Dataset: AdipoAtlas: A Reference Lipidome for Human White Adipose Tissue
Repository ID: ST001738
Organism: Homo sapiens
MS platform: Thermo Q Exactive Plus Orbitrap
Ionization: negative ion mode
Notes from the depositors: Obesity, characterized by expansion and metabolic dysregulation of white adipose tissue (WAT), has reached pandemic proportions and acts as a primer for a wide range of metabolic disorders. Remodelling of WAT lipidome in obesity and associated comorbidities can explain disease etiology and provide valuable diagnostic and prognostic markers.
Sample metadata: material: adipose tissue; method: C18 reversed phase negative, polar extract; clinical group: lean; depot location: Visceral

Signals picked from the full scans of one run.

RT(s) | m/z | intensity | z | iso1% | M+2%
1628 | 172.958 | 4.3e4 | - | - | -
1628 | 459.884 | 3.9e4 | - | - | -
1628 | 375.910 | 3.4e4 | - | - | -
1628 | 210.884 | 3.8e4 | - | - | -
1629 | 174.952 | 3.5e4 | - | - | -
1629 | 134.865 | 1.1e6 | - | - | -
1632 | 240.929 | 1.9e5 | - | - | -
1632 | 134.865 | 1.1e6 | - | - | -
1632 | 181.976 | 3.9e4 | - | - | -
1633 | 160.976 | 2.2e5 | - | - | -
1633 | 458.868 | 5.2e4 | - | - | -
1633 | 113.024 | 4.2e4 | - | - | -
1634 | 174.952 | 3.4e4 | - | - | -
1635 | 121.913 | 3.5e4 | - | - | -
1635 | 160.976 | 2.0e5 | - | - | -
1636 | 244.888 | 3.6e4 | - | - | -
1637 | 299.919 | 5.0e4 | - | - | -
1637 | 436.877 | 1.3e5 | - | - | -
1638 | 160.976 | 1.9e5 | - | - | -
1639 | 451.291 | 9.7e4 | - | - | -
1639 | 155.874 | 9.8e4 | - | - | -
1640 | 564.936 | 3.6e4 | - | - | -
1640 | 129.019 | 5.8e4 | - | - | -
1641 | 391.896 | 4.1e4 | - | - | -
1641 | 181.976 | 3.8e4 | - | - | -
1644 | 181.976 | 3.6e4 | - | - | -
1645 | 160.976 | 2.0e5 | - | - | -
1645 | 642.836 | 4.1e4 | - | - | -
1646 | 850.818 | 5.7e4 | - | - | -
1646 | 395.908 | 3.8e4 | - | - | -
1646 | 640.839 | 9.6e4 | - | - | -
1647 | 572.851 | 1.2e5 | - | - | -
1647 | 782.831 | 9.3e4 | 1 | 19 | -
1647 | 860.847 | 8.5e4 | - | - | -
1647 | 605.888 | 5.8e4 | - | - | -
1647 | 264.934 | 5.5e4 | - | - | -
1647 | 500.913 | 3.9e4 | - | - | -
1648 | 588.897 | 1.2e6 | 1 | 10 | -
1648 | 514.893 | 9.7e5 | - | - | -
1648 | 582.880 | 7.1e5 | 1 | 11 | -
